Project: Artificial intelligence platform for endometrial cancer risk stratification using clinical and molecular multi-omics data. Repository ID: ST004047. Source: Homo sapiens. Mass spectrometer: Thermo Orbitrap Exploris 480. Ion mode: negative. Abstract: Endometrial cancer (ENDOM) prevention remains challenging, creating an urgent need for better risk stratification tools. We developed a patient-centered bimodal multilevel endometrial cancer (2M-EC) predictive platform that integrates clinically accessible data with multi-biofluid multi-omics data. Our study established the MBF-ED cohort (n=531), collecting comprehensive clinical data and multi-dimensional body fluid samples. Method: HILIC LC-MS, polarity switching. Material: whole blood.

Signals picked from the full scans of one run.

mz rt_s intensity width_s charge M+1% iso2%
614.449 114 4.9e5 19 - - -
248.080 114 4.6e5 6 - - -
769.558 114 1.9e6 16 - - -
874.609 114 7.8e5 13 - - -
483.289 114 6.8e5 22 - - -
738.508 114 4.9e5 23 - - -
361.104 115 5.6e5 42 - - -
477.359 115 5.4e5 16 - - -
157.051 115 4.2e5 20 - - -
771.573 115 8.5e5 14 - - -
472.352 115 4.2e5 20 - - -
128.072 116 1.6e6 28 - - -
830.592 116 4.7e5 17 - - -
613.504 116 4.6e5 12 - - -
93.842 117 5.7e5 3 - - -
618.480 117 5.3e5 19 - - -
85.004 118 1.0e6 40 - - -
192.049 118 7.0e5 50 - - -
155.083 119 7.1e5 15 - - -
249.063 119 5.9e5 19 - - -
265.057 119 1.9e6 34 - - -
509.289 119 1.5e6 14 1 30 -
224.024 119 1.0e6 35 - - -
521.349 119 4.8e5 15 - - -
87.012 120 6.4e6 12 - - -
225.150 120 9.7e5 9 - - -
485.385 121 1.8e6 10 1 30 -
87.006 121 3.6e6 14 - - -
267.109 121 5.8e5 10 - - -
99.009 122 3.7e6 20 - - -
87.012 122 2.9e6 12 - - -
819.594 122 1.4e6 14 - - -
321.280 122 4.7e5 7 - - -
248.973 122 4.2e5 10 - - -
113.024 123 5.8e6 8 - - -
352.174 123 4.9e5 8 - - -
175.025 123 4.6e5 34 - - -
397.169 124 8.8e5 28 - - -
83.025 124 5.2e5 38 - - -
740.524 125 1.4e6 23 - - -
82.505 125 6.3e5 25 - - -
93.954 125 5.8e5 14 - - -
135.066 125 4.5e5 12 - - -
93.842 126 1.2e6 14 - - -
90.732 126 9.5e5 14 - - -
954.569 126 6.2e5 12 - - -
109.041 126 5.5e5 30 - - -
143.071 126 4.7e5 18 - - -
820.597 126 4.3e5 9 - - -
743.543 127 7.4e6 23 1 36 -
144.046 127 6.1e5 32 - - -
90.843 127 5.0e5 12 - - -
697.482 127 4.5e5 16 - - -
122.976 127 4.0e6 20 - - -
931.619 127 8.6e5 11 1 53 -
236.097 127 6.0e5 40 - - -
149.028 127 5.5e5 14 - - -
114.028 127 4.9e5 22 - - -
141.924 127 4.7e5 36 - - -
814.561 128 2.0e6 14 1 43 -
528.274 128 1.2e6 38 - - -
280.068 129 2.0e6 20 - - -
507.273 129 1.4e6 11 1 33 -
173.009 129 4.3e5 8 - - -
158.061 129 1.5e6 22 - - -
166.994 129 1.3e6 45 - - -
741.527 129 5.8e5 22 - - -
756.555 129 4.2e5 16 - - -
177.023 130 1.4e6 24 - - -
556.331 130 7.5e5 12 - - -
802.560 130 7.1e5 15 1 65 -
131.035 130 5.4e5 28 - - -
87.015 130 5.3e5 16 - - -
113.025 131 7.5e6 11 - - -
961.629 131 4.4e5 13 - - -
169.012 131 1.2e6 26 - - -
212.981 131 1.0e6 26 - - -
72.009 131 4.5e5 33 - - -
220.147 131 4.3e5 11 - - -
197.007 132 6.5e6 31 1 8 -
204.067 132 5.7e6 21 1 12 -
504.274 132 1.6e6 22 1 28 -
506.289 132 7.0e5 24 - - -
480.274 132 5.1e5 24 - - -
830.554 132 4.5e5 9 - - -
255.125 132 4.3e5 9 - - -
141.017 133 1.8e6 19 - - -
227.054 133 8.2e5 5 - - -
874.616 133 7.6e5 8 1 42 -
790.560 133 6.7e5 6 - - -
345.094 133 6.0e5 5 - - -
508.305 133 5.4e5 29 - - -
618.480 133 4.6e5 8 - - -
284.054 133 4.4e5 9 - - -
174.056 133 1.8e6 15 - - -
287.612 133 7.3e5 18 - - -
788.545 133 6.5e5 7 1 43 -
483.273 133 5.3e5 12 - - -
529.277 133 4.6e5 28 - - -
71.050 135 9.6e5 8 - - -
177.041 135 6.9e5 18 - - -
633.450 135 4.3e5 7 - - -
144.968 136 1.1e6 5 - - -
790.515 136 4.4e5 3 - - -
469.364 137 7.1e5 9 - - -
260.054 137 5.6e5 16 - - -
716.523 137 1.0e6 10 1 47 -
866.464 137 8.3e5 9 - - -
179.997 137 6.6e5 29 - - -
198.018 137 6.0e5 12 - - -
198.840 137 5.5e5 7 - - -
768.512 137 4.4e5 5 - - -
427.180 137 4.3e5 46 - - -
714.508 138 1.7e6 9 1 50 -
587.432 138 9.9e5 22 1 49 -
315.254 138 9.8e5 11 - - -
455.338 138 9.2e5 9 - - -
852.488 138 7.2e5 9 - - -
475.343 138 4.4e5 27 - - -
257.078 139 3.5e6 11 1 13 -
232.029 139 2.7e6 16 - - -
764.498 139 1.8e6 6 1 46 32
451.343 139 1.8e6 33 - - -
435.349 139 1.4e6 12 - - -
819.548 139 1.3e6 21 - - -
608.462 139 8.4e5 32 - - -
127.948 139 6.8e5 44 - - -
450.331 139 6.2e5 9 - - -
481.311 139 5.2e5 14 - - -
598.506 139 4.9e5 14 - - -
437.328 139 7.0e6 31 1 29 -
473.364 139 5.9e6 14 1 36 -
466.362 139 5.6e6 31 - - -
589.448 139 5.3e6 26 1 40 -
567.463 139 5.0e6 32 1 35 -
547.437 139 4.0e6 20 1 37 -
433.333 139 3.5e6 31 1 27 -
122.976 139 3.4e6 14 - - -
495.406 139 3.2e6 17 1 33 -
522.425 139 2.7e6 26 - - -
448.352 139 2.6e6 14 - - -
563.432 139 2.3e6 31 - - -
578.487 139 2.3e6 16 - - -
605.406 139 2.2e6 17 1 39 -
557.458 139 2.1e6 12 - - -
523.437 139 2.1e6 33 1 47 -
431.317 139 1.9e6 14 1 41 -
605.442 139 1.6e6 18 1 39 -
471.349 139 1.5e6 14 1 34 -
512.404 139 1.4e6 33 - - -
436.315 139 1.4e6 31 - - -
405.265 139 1.3e6 13 1 31 -
425.327 139 1.3e6 34 - - -
399.327 139 1.3e6 8 1 38 -
516.378 139 1.3e6 18 - - -
561.416 139 1.1e6 14 1 35 -
390.273 139 1.0e6 8 - - -
403.359 139 9.7e5 26 - - -
422.336 139 8.6e5 12 - - -
552.472 139 7.2e5 20 - - -
477.359 139 6.1e5 28 - - -
868.464 139 5.7e5 9 - - -
125.036 139 4.7e5 25 - - -
447.384 139 4.7e5 8 - - -
460.316 139 4.5e5 16 - - -
459.348 139 4.4e5 12 - - -
443.317 140 5.9e6 18 1 29 -
545.421 140 4.9e6 22 1 42 -
565.447 140 4.7e6 30 - - -
419.317 140 4.1e6 17 1 30 -
549.453 140 2.3e6 25 1 39 -
475.380 140 2.2e6 14 - - -
96.922 140 1.9e6 12 - - -
571.437 140 1.8e6 16 - - -
401.343 140 1.3e6 27 - - -
569.478 140 1.1e6 20 1 42 -
499.380 140 9.1e5 14 - - -
850.490 140 8.5e5 9 1 63 -
580.503 140 6.6e5 14 - - -
537.251 140 4.8e5 12 - - -
405.374 140 4.4e5 11 - - -
158.939 140 4.2e5 35 - - -
417.301 141 3.1e6 18 1 32 -
501.395 141 2.0e6 10 1 39 -
436.352 141 5.7e5 18 - - -
481.389 141 5.7e5 14 - - -
451.379 141 5.4e5 14 - - -
621.510 141 5.3e5 12 - - -
397.223 141 4.5e5 7 - - -
554.415 141 4.4e5 5 - - -
577.484 141 5.4e6 16 - - -
515.374 141 3.0e6 34 - - -
820.561 141 2.0e6 16 - - -
531.369 141 1.5e6 31 - - -
579.499 142 1.7e6 20 - - -
551.468 142 1.7e6 21 - - -
543.406 142 1.0e6 18 - - -
510.253 142 9.5e5 16 - - -
185.022 142 6.3e5 9 - - -
479.374 142 6.1e5 13 - - -
251.079 142 5.4e5 12 - - -
461.363 142 5.4e5 13 - - -
437.131 142 5.3e5 16 - - -
521.422 142 7.3e6 26 - - -
108.902 142 4.1e6 14 - - -
485.385 142 1.9e6 32 1 32 -
607.458 142 1.8e6 32 - - -
513.417 142 1.4e6 11 - - -
469.227 142 1.1e6 24 - - -
555.443 142 6.5e5 11 - - -
110.899 143 3.0e6 14 - - -
597.501 143 2.1e6 26 - - -
441.301 143 8.6e5 13 - - -
445.367 143 6.7e5 24 - - -
579.427 143 5.1e5 17 - - -
391.145 143 4.4e5 18 - - -
523.364 143 4.4e5 9 - - -
155.866 144 7.5e5 31 - - -
116.004 144 4.9e5 12 - - -
281.089 145 1.6e6 11 - - -
553.483 145 4.4e5 17 - - -
365.270 146 7.2e6 26 1 29 -
112.896 146 5.2e5 15 - - -
165.067 146 4.4e5 28 - - -
465.287 146 6.1e5 11 - - -
445.299 146 4.6e5 18 - - -
383.293 146 4.3e5 8 - - -
888.531 148 7.4e5 12 - - -
238.049 149 1.1e6 9 - - -
240.046 149 5.2e5 9 - - -
96.960 149 4.9e5 13 - - -
197.808 149 4.5e5 6 - - -
317.066 150 2.4e6 11 - - -
850.551 150 5.0e5 14 1 70 -
168.034 150 4.4e6 10 - - -
319.063 150 7.2e5 10 - - -
772.529 150 5.8e5 18 - - -
824.535 151 1.1e6 12 - - -
775.547 151 4.8e5 11 - - -
889.534 151 4.2e5 12 - - -
777.564 152 7.3e5 13 - - -
852.568 152 1.3e6 10 1 54 -
826.554 153 2.3e6 13 - - -
818.574 153 1.8e6 5 1 81 -
153.869 153 1.1e6 32 - - -
774.544 153 9.1e5 13 - - -
854.580 153 7.2e5 10 1 46 -
825.540 153 5.6e5 9 - - -
89.970 153 5.4e5 12 - - -
890.540 153 5.2e5 12 - - -
864.531 154 2.2e6 10 1 55 -
890.464 154 7.2e5 11 - - -
901.494 154 4.4e5 9 - - -
442.362 154 4.4e5 10 - - -
866.547 155 5.3e6 9 1 47 -
750.544 155 2.9e6 10 - - -
90.838 155 6.6e5 3 - - -
800.536 156 3.1e6 10 1 55 -
778.576 156 3.0e6 10 1 51 18
748.528 156 1.4e6 12 1 59 -
898.490 156 1.1e6 12 1 46 81
827.557 156 1.1e6 15 - - -
773.532 156 4.3e5 12 - - -
776.562 156 1.5e6 14 - - -
93.841 156 5.4e5 10 - - -
441.359 157 1.4e6 14 - - -
751.547 157 1.3e6 12 - - -
746.513 157 1.3e6 9 1 40 -
228.161 157 1.0e6 20 - - -
874.489 157 1.0e6 12 - - -
722.513 157 9.7e5 12 - - -
238.077 157 7.9e5 11 - - -
902.504 157 5.9e5 5 - - -
554.415 157 4.5e5 13 - - -
404.137 157 4.4e5 12 - - -
778.537 157 4.2e5 11 - - -
828.569 158 4.8e6 10 1 49 41
869.566 158 4.3e6 11 1 84 39
540.436 158 4.1e6 37 - - -
87.839 158 1.7e6 9 - - -
788.525 158 1.7e6 9 - - -
427.262 158 1.5e6 31 1 26 -
90.838 158 1.1e6 3 - - -
423.312 158 1.0e6 14 - - -
421.369 158 8.1e5 17 - - -
327.233 158 7.8e5 7 - - -
87.950 158 7.7e5 9 - - -
93.617 158 6.4e5 10 - - -
93.615 158 6.0e5 8 - - -
400.330 158 5.9e5 15 - - -
426.331 158 5.4e5 28 - - -
916.467 158 5.4e5 12 - - -
301.120 158 5.3e5 10 - - -
93.393 158 2.4e6 9 - - -
303.233 158 1.9e6 10 - - -
838.514 158 1.8e6 9 1 66 -
93.505 158 1.2e6 9 - - -
478.326 158 4.8e5 29 - - -
841.481 158 4.3e5 5 - - -
90.727 159 2.8e6 5 - - -
393.302 159 1.9e6 29 1 26 -
389.343 159 1.0e6 18 - - -
323.223 159 7.3e5 22 - - -
403.286 159 6.9e5 22 - - -
480.274 159 5.5e5 15 - - -
111.031 159 4.5e5 13 - - -
94.925 160 4.6e6 9 - - -
124.991 160 4.3e6 9 - - -
802.550 160 2.9e6 10 1 45 57
469.382 160 1.5e6 12 - - -
789.528 160 9.0e5 9 - - -
876.492 160 8.9e5 12 1 59 -
752.559 160 2.4e6 10 1 50 24
399.327 160 1.5e6 13 - - -
848.572 160 1.4e6 10 1 38 -
797.588 160 8.5e5 9 - - -
723.516 160 5.2e5 7 - - -
111.020 161 6.4e6 3 - - -
90.727 161 3.4e6 5 - - -
389.270 161 2.8e6 18 - - -
85.172 161 2.2e6 10 - - -
90.838 161 1.6e6 3 - - -
85.283 161 1.0e6 10 - - -
90.949 161 8.6e5 10 - - -
91.060 161 5.0e5 9 - - -
327.254 161 4.2e5 13 - - -
826.512 162 5.4e5 5 - - -
457.353 162 1.2e6 10 - - -
776.531 162 8.9e5 8 - - -
875.494 162 7.9e5 10 - - -
304.237 162 6.2e5 5 - - -
199.038 162 5.4e5 24 - - -
182.046 162 4.9e5 9 - - -
364.258 162 4.9e5 20 - - -
724.528 162 4.5e5 5 - - -
764.524 163 6.5e6 9 1 50 -
90.951 163 1.1e6 8 - - -
726.544 163 1.1e6 9 1 43 -
283.041 163 9.6e5 9 - - -
812.500 163 6.9e5 6 1 53 -
892.464 163 5.5e5 19 - - -
91.062 163 5.5e5 8 - - -
91.175 163 5.4e5 8 - - -
512.269 163 5.1e5 11 - - -
305.249 163 5.0e5 12 - - -
408.284 163 4.9e5 32 - - -
525.380 163 4.9e5 7 - - -
562.420 163 4.8e5 14 - - -
525.452 163 4.4e5 20 - - -
762.508 163 1.8e6 9 1 61 -
738.508 163 1.5e6 9 1 43 -
806.548 163 9.3e5 10 - - -
122.025 163 6.3e5 8 - - -
91.286 163 4.5e5 5 - - -
85.507 163 4.4e5 5 - - -
110.025 164 4.7e6 6 - - -
117.056 164 4.4e6 20 - - -
430.296 164 7.9e5 7 - - -
85.396 164 7.5e5 9 - - -
240.028 164 4.8e5 12 - - -
196.048 164 4.8e5 10 - - -
603.427 164 4.7e5 7 - - -
193.073 164 4.6e5 10 - - -
454.326 164 4.5e5 18 - - -
378.273 164 4.5e5 16 - - -
124.991 165 4.9e6 8 - - -
200.057 165 3.5e6 8 1 11 -
197.808 165 2.2e6 8 - - -
140.035 165 1.6e6 11 - - -
82.030 165 1.4e6 9 - - -
152.035 165 1.3e6 8 - - -
756.554 165 9.4e5 6 - - -
788.500 165 7.6e5 7 - - -
153.031 165 5.0e5 5 - - -
581.442 165 4.9e5 24 - - -
244.059 165 4.7e5 7 - - -
88.060 165 4.2e6 3 - - -
195.811 165 1.5e6 11 - - -
480.310 165 7.7e5 14 - - -
807.550 165 6.9e5 9 1 72 -
160.842 165 5.6e5 9 - - -
421.296 165 5.5e5 31 - - -
162.839 165 4.5e5 6 - - -
88.393 166 6.1e5 8 - - -
740.523 167 6.9e6 8 1 42 -
82.505 167 3.7e6 8 - - -
88.171 167 2.2e6 6 - - -
850.490 167 1.7e6 8 1 58 -
82.617 167 1.5e6 8 - - -
868.463 167 8.8e5 9 1 45 -
244.096 167 6.4e5 7 - - -
729.527 167 5.1e5 5 - - -
790.512 167 6.0e6 7 1 58 -
88.060 167 5.0e6 5 - - -
88.282 167 1.3e6 7 - - -
778.515 167 1.0e6 7 1 57 39
429.259 167 4.8e5 29 - - -
768.514 168 5.9e5 7 - - -
716.523 169 1.7e6 7 1 47 22
852.489 169 1.3e6 9 1 52 31
